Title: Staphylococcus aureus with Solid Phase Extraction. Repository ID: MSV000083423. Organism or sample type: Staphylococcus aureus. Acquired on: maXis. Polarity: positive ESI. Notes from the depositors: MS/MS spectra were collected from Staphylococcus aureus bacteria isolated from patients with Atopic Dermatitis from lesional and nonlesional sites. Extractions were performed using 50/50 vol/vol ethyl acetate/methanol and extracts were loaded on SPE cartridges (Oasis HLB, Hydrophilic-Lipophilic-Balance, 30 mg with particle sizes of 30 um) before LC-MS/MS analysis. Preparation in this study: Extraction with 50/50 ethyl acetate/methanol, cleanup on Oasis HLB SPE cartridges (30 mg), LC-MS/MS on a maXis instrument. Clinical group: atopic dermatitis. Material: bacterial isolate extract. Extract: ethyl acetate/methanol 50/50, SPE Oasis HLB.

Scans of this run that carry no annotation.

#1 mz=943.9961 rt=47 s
267.049  8; 413.968  3; 573.643  11; 652.687  9; 674.667  7; 749.802  7; 789.976  8; 801.024  3; 905.741  5; 935.157  2; 943.997  100

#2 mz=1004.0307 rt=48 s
408.812  15; 476.784  6; 589.118  13; 677.957  12; 941.943  9; 943.558  6; 943.993  100; 944.091  4; 944.981  46; 945.094  8; 945.891  12; 947.528  4; 948.960  4; 950.150  4

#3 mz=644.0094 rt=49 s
218.005  100; 438.853  64; 507.831  98; 528.880  95; 625.417  76

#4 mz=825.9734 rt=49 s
228.919  14; 245.893  28; 247.893  8; 266.883  13; 310.899  13; 319.937  11; 337.840  8; 337.889  13; 375.916  10; 411.938  18; 417.918  14; 418.922  10; 425.479  11; 449.892  5; 469.918  14; 514.082  8; 526.959  6; 561.913  16; 563.966  10; 577.991  9; 581.944  7; 592.917  6; 622.039  6; 676.972  9; 693.922  6; 693.955  7; 695.874  7; 825.972  100

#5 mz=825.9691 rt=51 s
171.929  8; 188.068  9; 245.894  27; 263.902  11; 265.901  6; 289.900  9; 299.924  15; 335.900  15; 337.904  8; 340.937  6; 357.917  11; 456.885  14; 469.913  6; 470.893  8; 497.741  6; 563.939  15; 579.941  17; 581.943  9; 582.950  6; 621.981  8; 622.031  14; 629.123  8; 673.964  8; 693.938  20; 695.920  6; 713.969  6; 789.970  6; 825.965  100

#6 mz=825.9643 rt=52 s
188.070  15; 245.888  22; 245.935  14; 247.881  13; 248.912  11; 256.903  16; 263.893  14; 265.887  9; 275.919  15; 299.917  20; 335.916  12; 337.899  9; 358.876  24; 369.932  15; 419.921  12; 451.874  8; 467.926  9; 486.940  16; 545.958  9; 558.830  8; 579.943  9; 581.934  19; 582.907  10; 583.957  13; 693.908  18; 791.299  8; 823.029  9; 825.957  100

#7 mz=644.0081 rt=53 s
298.001  19; 346.881  6; 454.706  8; 490.849  15; 547.089  13; 620.750  10; 635.530  5; 635.783  12; 644.015  100

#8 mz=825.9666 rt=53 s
205.092  9; 228.890  10; 245.889  13; 249.044  11; 250.906  18; 252.936  16; 263.903  16; 264.886  21; 265.897  19; 336.884  12; 349.270  9; 399.926  11; 431.939  12; 445.863  12; 452.948  10; 453.948  10; 469.946  14; 539.980  12; 581.929  20; 583.953  11; 590.969  10; 622.024  39; 623.012  12; 644.997  15; 693.970  10; 718.129  12; 721.987  10; 825.970  100

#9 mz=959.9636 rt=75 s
80.947  9; 475.076  6; 492.993  10; 545.952  4; 551.917  11; 564.924  8; 588.184  8; 615.377  5; 713.955  4; 808.833  6; 834.019  7; 838.958  9; 902.994  11; 924.055  13; 957.988  16; 959.970  100

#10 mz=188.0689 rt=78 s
146.000  14; 146.050  11; 160.081  7; 165.983  11; 170.063  13; 188.067  100

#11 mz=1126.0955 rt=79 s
188.070  85; 205.097  100; 206.108  10; 259.935  7; 329.989  4; 353.231  3; 361.941  5; 489.052  5; 523.935  4; 542.695  2; 548.947  5; 565.930  6; 677.973  4; 776.938  3; 789.959  4; 790.986  3; 844.986  3; 921.934  3; 922.010  40; 922.952  5; 923.017  8; 923.972  4; 924.013  5; 943.982  3; 944.027  3

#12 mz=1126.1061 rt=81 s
188.070  54; 189.071  10; 205.095  100; 206.097  16; 362.940  3; 371.963  2; 497.579  3; 562.817  2; 565.969  3; 627.991  3; 656.013  2; 789.986  2; 921.902  4; 922.007  27; 922.988  5; 924.020  4

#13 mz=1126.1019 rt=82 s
159.090  3; 188.069  53; 189.073  7; 204.985  5; 205.093  100; 206.085  5; 227.082  2; 250.070  3; 266.839  3; 328.965  3; 342.912  4; 423.764  3; 443.741  3; 510.947  2; 565.933  3; 678.970  2; 770.946  3; 789.990  5; 922.012  15; 922.995  10

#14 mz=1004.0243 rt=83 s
229.924  5; 322.743  6; 332.979  4; 489.834  5; 591.951  6; 677.989  5; 696.872  4; 702.754  4; 790.033  4; 921.987  5; 938.730  5; 943.847  10; 943.892  8; 943.994  100; 944.990  28; 945.990  11

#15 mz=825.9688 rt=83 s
188.060  8; 229.917  13; 245.897  13; 247.926  10; 248.879  10; 299.931  14; 335.868  8; 336.888  15; 339.902  8; 427.830  11; 427.916  10; 449.912  16; 459.927  10; 469.935  10; 540.000  13; 567.946  8; 579.826  12; 579.928  7; 581.933  26; 583.945  18; 610.749  9; 621.921  9; 622.034  48; 623.024  7; 690.016  10; 693.959  19; 712.978  7; 825.965  100

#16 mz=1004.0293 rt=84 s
249.061  10; 341.937  6; 621.854  3; 696.959  5; 765.011  4; 769.971  4; 832.942  8; 848.884  4; 878.797  7; 902.002  4; 917.905  5; 929.647  6; 944.004  100; 944.693  6; 945.003  26; 946.021  5; 947.013  5

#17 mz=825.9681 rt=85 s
188.068  6; 227.927  6; 241.950  7; 245.880  10; 245.898  6; 253.103  8; 263.902  8; 266.885  11; 317.080  6; 317.895  7; 329.972  7; 337.914  7; 356.900  6; 358.977  7; 462.975  7; 465.942  11; 541.009  10; 542.809  8; 563.940  6; 581.923  13; 581.958  14; 622.030  8; 622.080  7; 627.113  6; 693.849  8; 695.921  8; 822.975  6; 825.973  100

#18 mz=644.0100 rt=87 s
362.859  6; 612.042  4; 644.013  100

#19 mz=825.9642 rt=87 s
171.062  99; 175.987  96; 263.897  78; 270.921  59; 272.927  48; 315.884  58; 318.919  70; 321.926  45; 333.127  77; 355.877  71; 357.902  68; 358.893  51; 364.058  100; 386.939  72; 408.779  54; 447.900  71; 469.906  67; 561.924  54; 581.943  100; 583.941  70; 622.059  91; 622.993  86; 655.976  75; 693.985  80; 695.260  48; 695.968  55; 818.371  62; 821.967  45

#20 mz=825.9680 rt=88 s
173.947  6; 232.918  3; 236.959  8; 244.921  8; 247.931  4; 252.927  6; 262.883  10; 263.903  5; 268.884  11; 278.973  8; 297.938  6; 392.797  8; 431.136  11; 461.969  8; 545.942  5; 581.892  9; 581.942  6; 583.922  6; 622.974  6; 694.870  8; 694.935  2; 695.929  6; 729.935  6; 740.962  4; 747.987  3; 764.009  8; 825.962  100

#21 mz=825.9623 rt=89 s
187.191  15; 228.901  7; 235.205  4; 243.889  19; 245.886  14; 246.927  13; 262.889  10; 263.902  19; 265.899  15; 357.923  12; 442.301  15; 449.918  9; 469.898  23; 472.920  12; 533.933  7; 563.379  6; 569.108  8; 581.933  54; 583.922  10; 622.043  17; 673.923  15; 693.951  8; 695.869  6; 695.928  12; 740.805  9; 820.550  8; 822.054  10; 825.960  100

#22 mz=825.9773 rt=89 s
227.924  7; 229.879  6; 229.915  7; 239.882  7; 252.926  5; 263.889  8; 263.924  8; 266.890  4; 274.952  5; 300.912  7; 329.978  5; 359.878  4; 380.992  6; 390.153  5; 431.940  10; 469.871  6; 469.913  7; 563.966  9; 579.935  4; 581.856  4; 581.937  17; 588.926  5; 693.944  10; 695.961  10; 822.050  6; 822.916  3; 824.329  3; 825.965  100

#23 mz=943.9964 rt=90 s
292.124  5; 368.967  5; 451.799  2; 577.795  3; 665.802  5; 782.953  5; 789.993  6; 845.931  2; 847.802  6; 862.009  3; 882.004  4; 928.557  4; 940.934  4; 943.991  100

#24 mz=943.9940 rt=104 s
318.104  3; 402.883  2; 414.988  3; 433.850  2; 480.482  4; 650.706  1; 669.596  2; 677.970  1; 678.008  2; 679.983  2; 696.599  2; 855.742  2; 883.019  2; 903.008  2; 944.000  100

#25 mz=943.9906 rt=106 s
414.253  2; 563.956  5; 643.086  2; 733.940  1; 771.029  2; 787.200  3; 885.957  3; 901.964  1; 902.011  5; 902.986  3; 928.348  1; 940.994  3; 943.994  100

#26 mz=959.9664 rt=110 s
306.857  11; 337.098  6; 445.978  4; 487.918  8; 496.991  2; 565.955  8; 636.982  7; 662.087  6; 677.975  6; 698.966  6; 755.198  5; 789.997  18; 842.084  6; 881.947  6; 923.208  7; 957.995  15; 959.967  100

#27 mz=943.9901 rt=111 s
229.919  6; 283.105  6; 321.234  6; 359.975  6; 371.977  4; 384.882  5; 421.763  2; 677.996  3; 790.952  6; 813.015  3; 824.863  5; 869.956  7; 941.709  6; 943.994  100

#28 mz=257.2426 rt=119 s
85.099  16; 97.064  29; 102.062  12; 103.078  57; 111.090  7; 111.119  20; 160.138  19; 195.154  12; 198.120  8; 239.149  16; 240.129  19; 257.243  100

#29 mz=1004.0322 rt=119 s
84.910  10; 283.224  4; 297.925  13; 340.171  7; 356.815  4; 395.926  3; 429.149  8; 458.854  10; 465.162  9; 561.025  11; 597.784  5; 922.022  10; 943.913  11; 943.989  100; 944.904  2; 944.976  14; 945.018  13; 946.005  7; 956.119  7

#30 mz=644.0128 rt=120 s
297.071  11; 337.117  13; 345.122  10; 358.233  21; 385.779  9; 417.995  18; 474.778  16; 494.962  16; 581.284  9; 594.789  11; 607.103  10; 636.888  5; 642.235  9; 644.016  100
